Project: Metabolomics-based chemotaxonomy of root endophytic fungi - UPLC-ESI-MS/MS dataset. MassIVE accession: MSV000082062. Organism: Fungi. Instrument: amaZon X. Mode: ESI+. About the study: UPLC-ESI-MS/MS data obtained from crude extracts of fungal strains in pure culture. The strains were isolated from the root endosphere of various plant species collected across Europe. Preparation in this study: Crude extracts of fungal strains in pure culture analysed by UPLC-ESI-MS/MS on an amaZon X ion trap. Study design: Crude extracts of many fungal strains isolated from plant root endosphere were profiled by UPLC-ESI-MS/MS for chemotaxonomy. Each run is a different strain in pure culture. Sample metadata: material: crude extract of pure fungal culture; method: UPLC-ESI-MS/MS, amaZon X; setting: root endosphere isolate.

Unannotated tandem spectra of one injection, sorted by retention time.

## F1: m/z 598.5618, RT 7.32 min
[390.1552, 100]
[530.1324, 40]
[322.0574, 29]
[391.1514, 28]
[531.1143, 15]
[193.0687, 8]
[323.0510, 7]
[209.0543, 5]
[334.0616, 3]
[401.0950, 2]

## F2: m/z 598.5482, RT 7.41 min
[390.1460, 100]
[530.1546, 50]
[322.0817, 31]
[391.1338, 23]
[531.1353, 20]
[193.0490, 15]
[323.0651, 10]
[334.0913, 8]
[209.0332, 5]
[528.2292, 4]
[167.0242, 3]
[392.1516, 3]

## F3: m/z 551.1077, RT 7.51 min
[533.3145, 100]
[534.2856, 32]
[485.3571, 20]
[515.3386, 14]
[497.3155, 10]
[503.3309, 9]
[486.3659, 7]
[516.3073, 7]
[531.3038, 7]
[189.1392, 3]
[498.3498, 3]
[261.1414, 3]
[501.2685, 3]
[497.5015, 2]
[532.4121, 2]

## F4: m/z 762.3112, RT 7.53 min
[455.0231, 100]
[494.1263, 94]
[512.0811, 49]
[511.0048, 45]
[526.0161, 41]
[543.1306, 38]
[527.1586, 37]
[545.0244, 36]
[544.0046, 28]
[526.1708, 26]
[455.9991, 25]
[473.8915, 24]
[512.7640, 24]
[705.2724, 21]
[545.8494, 20]
[700.1863, 19]
[632.0533, 19]
[739.1466, 18]
[525.0573, 17]
[526.4863, 17]
[517.1371, 17]
[513.0602, 17]

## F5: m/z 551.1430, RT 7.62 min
[533.2827, 100]
[531.3320, 44]
[501.3459, 39]
[534.2608, 29]
[353.2448, 17]
[485.3379, 12]
[532.3391, 11]
[503.3276, 11]
[261.1423, 10]
[535.3320, 10]
[502.3029, 8]
[505.3728, 6]
[515.3522, 6]
[517.3901, 6]
[215.1380, 6]
[487.2931, 4]
[506.9845, 4]
[504.3564, 3]
[486.3441, 3]
[497.3341, 3]
[498.3265, 3]
[295.1394, 3]

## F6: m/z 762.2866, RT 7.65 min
[552.0076, 100]
[700.1460, 82]
[742.3254, 51]
[743.3569, 51]
[743.5379, 46]
[554.1309, 46]
[552.9980, 44]
[744.1700, 43]
[689.4556, 41]
[745.2399, 39]
[743.0832, 39]
[714.9818, 33]
[671.3023, 29]
[719.1584, 28]
[635.3134, 27]
[648.1046, 27]
[536.1984, 27]
[653.4788, 26]
[598.2247, 23]
[699.2136, 22]
[715.9322, 20]
[472.9987, 20]

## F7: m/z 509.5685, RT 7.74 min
[481.2477, 100]
[410.1357, 85]
[482.2462, 28]
[464.1988, 26]
[346.1976, 25]
[411.1652, 20]
[362.1491, 12]
[347.1447, 10]
[365.1368, 7]
[301.1419, 7]
[311.1002, 6]
[247.0816, 6]
[438.2027, 6]
[465.1587, 4]
[283.1479, 4]
[219.0625, 3]
[363.1636, 3]
[263.1403, 3]
[412.0505, 2]

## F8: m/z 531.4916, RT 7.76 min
[503.2217, 100]
[504.1830, 63]
[515.2837, 51]
[513.3284, 30]
[512.2140, 24]
[512.9827, 23]
[189.0449, 22]
[297.0206, 21]
[432.1925, 17]
[473.2332, 17]
[487.1815, 16]
[322.0234, 15]
[497.3118, 14]
[499.9384, 13]
[375.0624, 13]
[417.9679, 13]
[430.0140, 12]
[529.3695, 11]
[225.0844, 11]
[325.1104, 11]
[396.0844, 11]
[404.2336, 10]

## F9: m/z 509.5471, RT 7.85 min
[481.2191, 100]
[410.1340, 93]
[482.2116, 38]
[346.1752, 28]
[411.1297, 26]
[464.2085, 24]
[362.1674, 15]
[311.0925, 10]
[301.1595, 9]
[490.1622, 9]
[365.1729, 8]
[219.0706, 7]
[283.0851, 7]
[467.1968, 6]
[465.0461, 6]
[347.0877, 5]
[438.1987, 5]
[366.1696, 5]
[491.2482, 5]
[412.1911, 4]
[483.1787, 4]
[465.2536, 4]

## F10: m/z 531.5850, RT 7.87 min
[515.3334, 100]
[513.2737, 14]
[503.2360, 12]
[189.0759, 10]
[514.2448, 8]
[215.0784, 8]
[512.9907, 7]
[323.1481, 7]
[485.0457, 5]
[322.0203, 5]
[512.0850, 5]
[445.2480, 5]
[512.4640, 5]
[487.8034, 5]
[469.0098, 5]
[496.1794, 4]
[489.9600, 4]
[361.2347, 4]
[487.2209, 4]
[245.1793, 4]
[485.4113, 4]
[229.0595, 3]

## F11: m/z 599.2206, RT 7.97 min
[390.1460, 100]
[530.1083, 53]
[529.1053, 19]
[391.1945, 17]
[322.0886, 14]
[555.1546, 14]
[580.2256, 13]
[192.9734, 13]
[582.3339, 11]
[525.2324, 10]
[541.1617, 9]
[530.9995, 9]
[279.1810, 9]
[354.1055, 8]
[499.2945, 8]
[581.1732, 8]
[511.2803, 7]
[531.2032, 7]
[344.0532, 7]
[477.1473, 6]
[349.0525, 6]
[552.1854, 6]

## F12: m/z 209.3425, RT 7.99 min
[191.0211, 100]
[163.0694, 42]
[135.0247, 31]
[105.1345, 28]
[176.9668, 21]
[165.0991, 14]
[123.0868, 13]
[181.0731, 13]
[167.0510, 12]
[159.0064, 12]
[192.2052, 12]
[122.9354, 11]
[133.0603, 7]
[116.9593, 7]
[115.0462, 7]
[107.0995, 7]
[146.9693, 5]
[120.8345, 5]
[128.1155, 4]
[131.1300, 4]
[192.9946, 4]
[137.0644, 4]

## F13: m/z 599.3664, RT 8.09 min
[390.1484, 100]
[530.0878, 35]
[391.1004, 34]
[522.1820, 23]
[540.0972, 20]
[580.1584, 17]
[523.1525, 17]
[493.1718, 14]
[555.2485, 13]
[581.0731, 12]
[552.0627, 12]
[209.0335, 11]
[531.1840, 11]
[541.1165, 10]
[500.2957, 10]
[556.1626, 10]
[392.1290, 9]
[322.0780, 9]
[562.0137, 9]
[528.1422, 9]
[193.0994, 8]
[335.0662, 8]

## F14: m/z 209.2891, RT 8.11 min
[191.0698, 100]
[123.0957, 49]
[163.0229, 30]
[149.0527, 25]
[135.0117, 19]
[147.0638, 12]
[167.0598, 11]
[133.0188, 11]
[165.0389, 9]
[158.9990, 9]
[105.0303, 8]
[179.0558, 8]
[181.0684, 6]
[137.0477, 6]
[177.0216, 5]
[149.9911, 5]
[192.9810, 5]
[109.1465, 4]
[150.8658, 4]
[121.0790, 4]
[131.0417, 3]
[122.0806, 3]

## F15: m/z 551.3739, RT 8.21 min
[533.2263, 100]
[534.2394, 31]
[503.3607, 11]
[532.3353, 8]
[531.3674, 7]
[488.1096, 7]
[535.3267, 6]
[506.9669, 6]
[504.3864, 6]
[501.3893, 5]
[215.1472, 5]
[507.9928, 4]
[489.0002, 3]
[515.2803, 3]
[493.9535, 3]
[485.3276, 2]
[509.0139, 2]
[478.9761, 2]
[533.6788, 2]
[516.2878, 2]
[532.7146, 2]
[502.5463, 2]

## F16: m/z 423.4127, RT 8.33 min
[369.2045, 100]
[295.1089, 99]
[351.0145, 91]
[335.2912, 61]
[277.2263, 58]
[351.1676, 52]
[310.0089, 42]
[240.9349, 41]
[405.7406, 29]
[291.2170, 28]
[247.1465, 26]
[242.9592, 24]
[295.9908, 24]
[407.3031, 23]
[276.9590, 23]
[366.1781, 19]
[405.0535, 18]
[400.2407, 17]
[245.8965, 14]
[312.0214, 14]
[355.1469, 12]
[299.1469, 12]

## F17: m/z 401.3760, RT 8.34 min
[201.0839, 100]
[329.0734, 26]
[311.0723, 19]
[202.1058, 16]
[129.0498, 14]
[383.1513, 13]
[183.0577, 10]
[255.0123, 5]
[313.2778, 4]
[330.1024, 4]
[146.9880, 4]
[384.1632, 3]
[328.4022, 3]
[347.0874, 2]
[341.1631, 2]
[289.1157, 2]

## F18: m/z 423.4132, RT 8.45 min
[405.1872, 100]
[295.2218, 85]
[404.1826, 76]
[369.1270, 71]
[351.1321, 63]
[403.2051, 58]
[376.0169, 46]
[279.1096, 44]
[236.1436, 41]
[406.1402, 37]
[321.2256, 36]
[240.9174, 36]
[406.3855, 34]
[407.0038, 33]
[237.0748, 33]
[277.1390, 31]
[311.2562, 30]
[363.1690, 29]
[285.1459, 29]
[373.4547, 28]
[343.7719, 28]
[391.1076, 28]

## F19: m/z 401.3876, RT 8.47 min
[201.0495, 100]
[329.0817, 37]
[311.0642, 28]
[383.1963, 27]
[339.2082, 17]
[183.0722, 14]
[147.0647, 14]
[129.0445, 10]
[357.1826, 8]
[382.1306, 7]
[133.1208, 6]
[315.1073, 6]
[326.0464, 5]
[347.1602, 5]
[255.0039, 4]
[369.0722, 4]
[251.1224, 4]
[267.0845, 4]
[373.0345, 4]
[202.0320, 4]
[358.1467, 4]
[328.0278, 4]

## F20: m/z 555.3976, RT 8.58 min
[537.2615, 100]
[538.2422, 62]
[511.1778, 58]
[491.1656, 46]
[449.0512, 41]
[508.0528, 40]
[536.3271, 39]
[539.3290, 39]
[535.3406, 37]
[422.1639, 34]
[530.6097, 34]
[509.9842, 33]
[512.0531, 33]
[535.9806, 33]
[279.0983, 30]
[440.7888, 29]
[403.2021, 29]
[522.1376, 29]
[447.0197, 29]
[348.0161, 28]
[423.6793, 28]
[531.2915, 28]

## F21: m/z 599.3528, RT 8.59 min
[580.2540, 100]
[390.1386, 99]
[581.2079, 91]
[582.1747, 88]
[555.2009, 77]
[583.2376, 72]
[524.2690, 61]
[530.0873, 56]
[540.2220, 50]
[391.1800, 48]
[556.3086, 47]
[539.2671, 46]
[401.1647, 41]
[514.2861, 38]
[513.1846, 37]
[537.1891, 33]
[511.1862, 31]
[575.8693, 30]
[554.2906, 28]
[465.2809, 26]
[493.1379, 26]
[553.1145, 26]

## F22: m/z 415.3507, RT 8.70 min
[119.0910, 100]
[295.0608, 34]
[397.1497, 18]
[133.0350, 12]
[120.1268, 11]
[277.0247, 10]
[247.0072, 9]
[279.1237, 6]
[127.0141, 5]
[259.0269, 4]
[398.1421, 3]
[144.9936, 3]
[151.0713, 3]
[251.0472, 3]
[296.1039, 2]
[134.0444, 2]
[117.0824, 2]

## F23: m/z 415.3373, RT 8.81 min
[119.0912, 100]
[295.0511, 31]
[397.1261, 19]
[133.0447, 13]
[277.0604, 12]
[120.1150, 9]
[127.0007, 9]
[247.0302, 7]
[279.0668, 7]
[150.9956, 4]
[117.0791, 3]
[398.1375, 3]
[259.0234, 3]
[356.8899, 3]
[296.1142, 2]
[397.3333, 2]
[134.1418, 2]
[395.2145, 2]
[314.1362, 2]

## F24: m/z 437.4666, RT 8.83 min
[303.0772, 100]
[304.0948, 19]
[407.1486, 18]
[419.3205, 14]
[231.0072, 10]
[401.2885, 9]
[377.1838, 9]
[421.2918, 7]
[423.3985, 7]
[421.0915, 7]
[420.2718, 6]
[418.2541, 6]
[317.2151, 6]
[319.0840, 6]
[410.3655, 6]
[379.2586, 6]
[419.0435, 6]
[259.0153, 5]
[305.1147, 5]
[372.0473, 5]
[394.0406, 5]
[243.0037, 5]

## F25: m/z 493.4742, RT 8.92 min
[465.2516, 100]
[394.1463, 90]
[346.1577, 45]
[448.2456, 28]
[466.2264, 28]
[395.0855, 22]
[301.1170, 10]
[347.1892, 8]
[393.7587, 8]
[422.1213, 7]
[247.1434, 6]
[349.2145, 6]
[219.0859, 6]
[295.0985, 5]
[449.2331, 5]
[465.7963, 4]
[267.1599, 4]
[396.1575, 3]
[248.0753, 2]
[467.3248, 2]
[448.9411, 2]
[393.2593, 2]

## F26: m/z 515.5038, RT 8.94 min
[487.2320, 100]
[488.2517, 29]
[489.2148, 28]
[340.1642, 19]
[353.2545, 18]
[227.0126, 13]
[451.2406, 13]
[500.3031, 13]
[496.9976, 11]
[370.7063, 11]
[177.0217, 11]
[496.0228, 10]
[459.2926, 10]
[486.2234, 10]
[232.0218, 10]
[269.1071, 9]
[481.3965, 9]
[498.2241, 9]
[484.3419, 8]
[367.9908, 8]
[396.1729, 7]
[455.0533, 7]

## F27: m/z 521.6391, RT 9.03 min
[503.3264, 100]
[473.3229, 99]
[504.3429, 31]
[474.3602, 30]
[247.1079, 9]
[201.1523, 7]
[485.3204, 5]
[475.3771, 4]
[486.2861, 4]
[455.3015, 3]
[228.1688, 3]
[158.0755, 3]
[505.3901, 3]
[229.0702, 3]
[169.1265, 2]
[491.3296, 2]
[389.1897, 2]
[212.0558, 2]

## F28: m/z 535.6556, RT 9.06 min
[487.3333, 100]
[517.3329, 98]
[488.3468, 28]
[518.3486, 27]
[261.1516, 15]
[215.0999, 9]
[499.3810, 6]
[519.3428, 5]
[489.4277, 4]
[500.3554, 3]

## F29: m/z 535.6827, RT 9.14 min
[487.4002, 100]
[517.3270, 86]
[488.3629, 29]
[518.3309, 21]
[261.0906, 11]
[215.0850, 7]
[489.3994, 5]
[499.2722, 5]
[519.2797, 4]
[500.3494, 3]
[262.1473, 3]
[189.0833, 3]
[243.1469, 3]

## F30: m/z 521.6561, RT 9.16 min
[473.3584, 100]
[503.3169, 97]
[502.3552, 48]
[504.3603, 33]
[474.3663, 24]
[485.3385, 8]
[247.1536, 8]
[505.3455, 7]
[475.3575, 5]
[486.2708, 5]
[201.0515, 4]
[487.3119, 4]
[175.1244, 3]
[158.0960, 3]
[455.2746, 3]
[299.2112, 3]
[387.8976, 3]
[456.2898, 3]
[215.0301, 3]
[189.2068, 2]
[362.2406, 2]
[322.1487, 2]

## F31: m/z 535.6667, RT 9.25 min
[487.3462, 100]
[517.3670, 91]
[488.3462, 35]
[518.3262, 30]
[261.1225, 15]
[215.0948, 11]
[486.3203, 8]
[489.4398, 6]
[519.3722, 5]
[189.1495, 4]
[504.4052, 4]
[499.3353, 4]
[516.3060, 4]
[500.3233, 3]
[243.1706, 3]
[485.4685, 2]

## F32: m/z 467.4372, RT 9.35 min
[231.0049, 100]
[259.0019, 26]
[241.0185, 17]
[231.9958, 9]
[209.0165, 5]
[296.1372, 4]
[364.1431, 4]
[327.0876, 4]
[230.1789, 4]
[426.4001, 3]
[451.1656, 3]
[451.3366, 3]
[369.0644, 3]
[450.1837, 3]
[266.2424, 3]
[242.0110, 3]
[423.0914, 3]
[226.0034, 3]
[441.9611, 2]
[210.0610, 2]
[450.3204, 2]
[433.9914, 2]

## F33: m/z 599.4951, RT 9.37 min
[513.1873, 100]
[524.2261, 52]
[581.2314, 46]
[514.1897, 29]
[582.2421, 24]
[543.2172, 17]
[530.1879, 14]
[538.1962, 11]
[584.2369, 10]
[544.2238, 10]
[531.2003, 9]
[525.2321, 8]
[529.2032, 7]
[553.2374, 7]
[515.2126, 6]
[528.1674, 6]
[495.1778, 5]
[563.3256, 5]
[346.1277, 5]
[583.2543, 5]
[564.2214, 4]
[526.2941, 3]

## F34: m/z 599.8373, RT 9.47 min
[513.2181, 100]
[524.2314, 90]
[582.2003, 46]
[525.2309, 44]
[581.2400, 41]
[514.2145, 30]
[530.1671, 22]
[543.1909, 17]
[584.2025, 10]
[583.2679, 10]
[531.2115, 10]
[529.2148, 9]
[538.2172, 8]
[528.1408, 8]
[495.1822, 6]
[564.2686, 6]
[542.1538, 6]
[515.2052, 6]
[333.1788, 5]
[545.1860, 5]
[544.1498, 5]
[553.2538, 5]

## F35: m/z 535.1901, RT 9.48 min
[517.3590, 100]
[487.3495, 95]
[489.3368, 46]
[488.3551, 38]
[519.3536, 23]
[261.1337, 20]
[518.3086, 18]
[215.0692, 17]
[485.2684, 11]
[189.0753, 8]
[516.2809, 6]
[486.3751, 6]
[243.1455, 6]
[501.3462, 5]
[515.2790, 5]
[503.5011, 4]
[490.0165, 4]
[327.2136, 4]
[499.3108, 4]
[497.2371, 4]
[518.4814, 4]
[271.1472, 3]

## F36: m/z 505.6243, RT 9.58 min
[487.3440, 100]
[488.3318, 34]
[201.0882, 11]
[489.2874, 5]
[231.0691, 3]
[469.3947, 2]

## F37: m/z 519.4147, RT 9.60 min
[501.3816, 100]
[502.3628, 34]
[215.0581, 14]
[245.1474, 6]
[503.3751, 5]

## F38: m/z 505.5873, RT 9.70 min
[487.3295, 100]
[488.3456, 30]
[489.2671, 23]
[201.0893, 11]
[231.1526, 6]
[490.2467, 5]
[470.3465, 4]
[175.1286, 3]
[486.3511, 3]
[340.3124, 2]
[257.1968, 2]

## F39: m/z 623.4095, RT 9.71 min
[423.1677, 100]
[569.1729, 87]
[551.1769, 78]
[495.2161, 52]
[477.1975, 46]
[369.1229, 45]
[552.1614, 17]
[441.2077, 16]
[424.2162, 15]
[570.1149, 12]
[496.2271, 10]
[478.2399, 9]
[405.1888, 9]
[553.1639, 5]
[442.0981, 5]
[604.2517, 4]
[370.1369, 4]
[507.2507, 3]
[351.1267, 3]
[346.9908, 3]
[295.0835, 3]
[570.2456, 3]

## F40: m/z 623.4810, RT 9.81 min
[423.1803, 100]
[569.1815, 74]
[551.1294, 56]
[477.2173, 55]
[369.1146, 41]
[495.1852, 36]
[441.1559, 32]
[496.1563, 19]
[424.2278, 19]
[552.1315, 18]
[570.1437, 18]
[551.3938, 15]
[370.1096, 13]
[606.3286, 12]
[478.0913, 11]
[552.3389, 11]
[442.1082, 9]
[621.3383, 8]
[351.0527, 7]
[541.4597, 7]
[607.2820, 6]
[443.1539, 6]

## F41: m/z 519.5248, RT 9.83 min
[502.3058, 100]
[501.3711, 85]
[503.3298, 24]
[184.0392, 15]
[245.0827, 6]
[189.1452, 6]
[215.0577, 6]
[500.4041, 6]
[365.1164, 4]
[485.3937, 4]
[315.1843, 3]
[172.1421, 3]
[499.3436, 2]
[491.4124, 2]
[486.2785, 2]
[473.3830, 2]
[216.1090, 2]

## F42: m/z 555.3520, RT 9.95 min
[415.2145, 100]
[511.2222, 56]
[537.2111, 43]
[532.1468, 36]
[538.2717, 30]
[384.2124, 25]
[263.9707, 25]
[467.1030, 24]
[539.7234, 23]
[315.2104, 20]
[510.2456, 19]
[278.2031, 19]
[491.0945, 18]
[232.0222, 18]
[536.4100, 18]
[319.1861, 18]
[441.3240, 17]
[353.1180, 16]
[347.0559, 15]
[527.6174, 15]
[486.1157, 15]
[536.2186, 15]

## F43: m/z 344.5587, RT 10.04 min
[120.0965, 100]
[300.3490, 95]
[102.1303, 44]
[301.3459, 18]
[328.3344, 8]
[103.0960, 5]
[274.2750, 5]
[117.9302, 5]
[280.9278, 4]
[315.1472, 4]
[240.1074, 3]
[270.0847, 3]
[273.9908, 3]
[163.2060, 3]
[281.9280, 3]
[134.1473, 2]

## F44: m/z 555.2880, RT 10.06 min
[539.1348, 100]
[511.2611, 79]
[536.1323, 66]
[536.3259, 62]
[509.2135, 58]
[467.2290, 58]
[410.2802, 52]
[537.2272, 52]
[493.2408, 45]
[512.1805, 45]
[520.3936, 44]
[519.2592, 42]
[535.1512, 39]
[158.0529, 38]
[313.1794, 38]
[510.3936, 36]
[447.0027, 35]
[502.5103, 34]
[499.3180, 33]
[518.3611, 32]
[510.1103, 31]
[513.1111, 27]

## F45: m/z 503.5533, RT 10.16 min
[486.3086, 100]
[315.2702, 84]
[485.3575, 63]
[189.1249, 46]
[201.1044, 43]
[297.1931, 41]
[172.1349, 39]
[316.2227, 30]
[171.0690, 22]
[145.1131, 20]
[217.1425, 18]
[469.2447, 18]
[255.2708, 18]
[314.1066, 17]
[313.2554, 17]
[245.0529, 16]
[425.3126, 16]
[227.1235, 16]
[440.3199, 15]
[467.3344, 15]
[157.1587, 15]
[487.2032, 14]

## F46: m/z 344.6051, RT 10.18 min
[120.0900, 100]
[240.2304, 99]
[326.1924, 61]
[300.2652, 56]
[325.1974, 40]
[102.1295, 33]
[163.0190, 28]
[325.9256, 27]
[259.2133, 25]
[328.0555, 24]
[327.8671, 23]
[301.0461, 20]
[298.3644, 20]
[334.1780, 20]
[327.1261, 18]
[225.0843, 17]
[287.1449, 17]
[251.0958, 16]
[218.1106, 15]
[134.0950, 14]
[246.9653, 13]
[161.2094, 13]

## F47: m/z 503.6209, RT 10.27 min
[486.2998, 100]
[189.1316, 84]
[172.0809, 49]
[377.1094, 47]
[227.1696, 47]
[315.2288, 44]
[487.3086, 37]
[485.3086, 34]
[217.1237, 31]
[297.1774, 31]
[245.2054, 30]
[469.3085, 28]
[287.2693, 22]
[144.1521, 21]
[161.1216, 20]
[175.1598, 19]
[228.1074, 18]
[259.2234, 17]
[233.1554, 17]
[231.1655, 16]
[313.2780, 15]
[147.1037, 15]

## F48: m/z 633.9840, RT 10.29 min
[547.1299, 100]
[558.1719, 69]
[615.1903, 32]
[548.1410, 23]
[549.1373, 20]
[616.1741, 20]
[617.2104, 16]
[559.1368, 16]
[618.1621, 15]
[564.1025, 14]
[572.1584, 9]
[580.1631, 9]
[563.2018, 9]
[577.1082, 8]
[530.1384, 8]
[566.1254, 8]
[587.1075, 8]
[531.1425, 7]
[310.0730, 7]
[529.0847, 7]
[380.1803, 7]
[565.1656, 6]

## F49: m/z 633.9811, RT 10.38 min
[547.1657, 100]
[558.1683, 65]
[548.1262, 40]
[549.1402, 37]
[615.1980, 33]
[616.1535, 19]
[565.1726, 18]
[577.1256, 18]
[529.1486, 13]
[564.1015, 13]
[559.2111, 12]
[618.1443, 12]
[617.1757, 11]
[578.1321, 10]
[380.1577, 9]
[614.2935, 7]
[566.1002, 7]
[377.1618, 6]
[598.1386, 6]
[562.1700, 6]
[580.2651, 6]
[587.1919, 5]

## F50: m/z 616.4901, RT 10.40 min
[505.3347, 100]
[487.3813, 34]
[598.2216, 29]
[506.3159, 26]
[599.3439, 19]
[547.1621, 11]
[597.2433, 9]
[201.0225, 8]
[488.4347, 8]
[600.1792, 8]
[587.1824, 6]
[558.1837, 5]
[503.1980, 5]
[548.1035, 5]
[544.1698, 5]
[608.1450, 4]
[580.3518, 4]
[429.0995, 4]
[509.1796, 4]
[546.1788, 4]
[312.0635, 3]
[559.2115, 3]

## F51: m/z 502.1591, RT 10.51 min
[483.3410, 100]
[484.3134, 42]
[454.3262, 33]
[455.3093, 15]
[485.2010, 14]
[486.3827, 8]
[482.2165, 7]
[245.1540, 6]
[217.1671, 6]
[189.0750, 5]
[257.2042, 5]
[273.0675, 5]
[456.4367, 4]
[485.3937, 4]
[313.2838, 4]
[456.2427, 4]
[397.1584, 4]
[429.7732, 4]
[285.0547, 4]
[480.3675, 4]
[170.9695, 3]
[482.5185, 3]

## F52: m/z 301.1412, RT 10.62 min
[245.0544, 100]
[283.1906, 91]
[281.1429, 56]
[265.0671, 52]
[289.1468, 31]
[199.2406, 30]
[175.1719, 29]
[259.1469, 27]
[189.1637, 25]
[229.1550, 25]
[286.8342, 24]
[282.0442, 24]
[255.1806, 23]
[201.8343, 23]
[287.9598, 21]
[291.0530, 21]
[257.1082, 21]
[225.2096, 20]
[273.0531, 18]
[281.8727, 18]
[253.1596, 18]
[241.1031, 15]

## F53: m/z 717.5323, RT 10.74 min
[603.2216, 100]
[489.1013, 47]
[471.2406, 44]
[357.1435, 31]
[375.1192, 24]
[604.1175, 20]
[261.1291, 16]
[229.0297, 14]
[490.1367, 12]
[358.1400, 11]
[602.8108, 11]
[488.1740, 10]
[604.2632, 8]
[343.0455, 8]
[488.5339, 7]
[472.2242, 6]
[699.3593, 6]
[374.4166, 5]
[700.3932, 4]
[375.8626, 4]
[602.2899, 4]
[585.2556, 4]

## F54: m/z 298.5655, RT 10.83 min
[279.1406, 100]
[183.1590, 21]
[279.3032, 15]
[261.1933, 15]
[220.1157, 13]
[280.0924, 13]
[179.0217, 9]
[236.9144, 8]
[135.0218, 7]
[243.1187, 6]
[278.2090, 6]
[197.1472, 5]
[213.1779, 5]
[177.1136, 5]
[280.1799, 4]
[282.0532, 4]
[241.2710, 3]
[283.2090, 3]
[123.1460, 3]
[284.1155, 3]
[186.0219, 3]
[253.1782, 2]

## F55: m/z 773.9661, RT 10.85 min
[383.2112, 100]
[659.2482, 53]
[527.2197, 37]
[641.2554, 32]
[384.1749, 17]
[341.1629, 16]
[455.2161, 15]
[660.2555, 15]
[269.1157, 11]
[642.2454, 10]
[755.3079, 10]
[395.1477, 8]
[753.4240, 7]
[528.2074, 6]
[771.4916, 5]
[413.1669, 5]
[752.4760, 5]
[456.1846, 4]
[643.2541, 4]
[485.1829, 4]
[509.1889, 4]
[756.3986, 3]

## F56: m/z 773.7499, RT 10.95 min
[383.1835, 100]
[659.2683, 30]
[384.2096, 18]
[641.2667, 16]
[527.1947, 15]
[755.3033, 15]
[269.0945, 13]
[455.1952, 13]
[341.1127, 10]
[660.2822, 9]
[456.1479, 8]
[756.2635, 7]
[395.1454, 5]
[642.3032, 5]
[485.1656, 5]
[453.1378, 3]
[528.2083, 3]
[396.0820, 3]
[413.1957, 3]
[342.1133, 2]
[643.2677, 2]
[385.1926, 2]

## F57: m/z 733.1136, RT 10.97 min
[469.1938, 100]
[715.3330, 97]
[355.1261, 85]
[241.0686, 42]
[601.2153, 41]
[505.1031, 34]
[619.1784, 33]
[373.1360, 31]
[391.0579, 19]
[342.9340, 15]
[618.4496, 14]
[259.0542, 13]
[504.2050, 13]
[343.1718, 13]
[716.3322, 12]
[504.5575, 12]
[486.8951, 11]
[503.7462, 8]
[315.0531, 8]
[618.0738, 7]
[487.1822, 7]
[375.1379, 7]

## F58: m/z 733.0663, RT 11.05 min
[355.1270, 100]
[715.3034, 96]
[469.1470, 79]
[731.3623, 52]
[601.2240, 46]
[505.1226, 46]
[619.1479, 33]
[241.1575, 33]
[373.0392, 23]
[487.1104, 19]
[504.1481, 17]
[390.8291, 12]
[618.0742, 12]
[716.3923, 12]
[391.3442, 10]
[343.0707, 9]
[503.6910, 8]
[359.9668, 8]
[259.0657, 8]
[714.2943, 8]
[409.8298, 7]
[565.0991, 7]

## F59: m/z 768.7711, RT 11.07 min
[355.0967, 100]
[469.2024, 47]
[241.1009, 23]
[619.2468, 20]
[373.1461, 19]
[715.3246, 16]
[505.1409, 15]
[715.0963, 12]
[601.2070, 12]
[356.0798, 10]
[395.1552, 10]
[750.4695, 9]
[733.2803, 8]
[374.1168, 8]
[716.1103, 8]
[376.0884, 8]
[470.1114, 8]
[620.1877, 7]
[504.0865, 7]
[732.9326, 7]
[618.4056, 7]
[457.5492, 7]

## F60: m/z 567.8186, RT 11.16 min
[498.2334, 100]
[499.2515, 33]
[496.1991, 30]
[552.2595, 29]
[481.2414, 20]
[550.2300, 18]
[484.2248, 18]
[480.2328, 17]
[553.2762, 14]
[482.1882, 13]
[464.2769, 9]
[497.2313, 9]
[509.2642, 9]
[462.2339, 8]
[500.3128, 7]
[551.2437, 7]
[494.2390, 6]
[510.1972, 6]
[328.1801, 5]
[434.2650, 5]
[463.1853, 5]
[444.2845, 4]

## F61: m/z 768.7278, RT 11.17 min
[355.1266, 100]
[241.0953, 37]
[715.2874, 30]
[749.4526, 26]
[469.1768, 24]
[751.4323, 21]
[750.4907, 19]
[356.0842, 18]
[748.4109, 15]
[505.0494, 14]
[373.0724, 14]
[601.2767, 13]
[733.1064, 12]
[619.1495, 12]
[343.0239, 12]
[618.8182, 11]
[504.4326, 11]
[627.4548, 9]
[748.1154, 7]
[467.2394, 7]
[342.7393, 7]
[468.9299, 6]

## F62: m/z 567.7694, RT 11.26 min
[498.2075, 100]
[552.2094, 46]
[496.2114, 40]
[499.2341, 37]
[550.3083, 32]
[480.2557, 21]
[532.3241, 19]
[524.3612, 19]
[553.2624, 17]
[489.2683, 15]
[482.1652, 15]
[497.2679, 14]
[481.2658, 13]
[464.1749, 12]
[551.2242, 11]
[549.3299, 11]
[429.2945, 11]
[445.1685, 10]
[509.2139, 9]
[484.1797, 8]
[500.2286, 7]
[233.1419, 7]

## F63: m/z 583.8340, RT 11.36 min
[514.1925, 100]
[566.2849, 43]
[515.2303, 37]
[512.1960, 32]
[568.2363, 31]
[497.2177, 29]
[498.1970, 29]
[567.2391, 22]
[260.1370, 13]
[500.1952, 12]
[496.2462, 12]
[516.2707, 12]
[513.1913, 10]
[569.2195, 10]
[525.3232, 8]
[499.2188, 7]
[479.1334, 7]
[532.2611, 6]
[501.1722, 6]
[478.2722, 6]
[510.2314, 6]
[548.2985, 4]
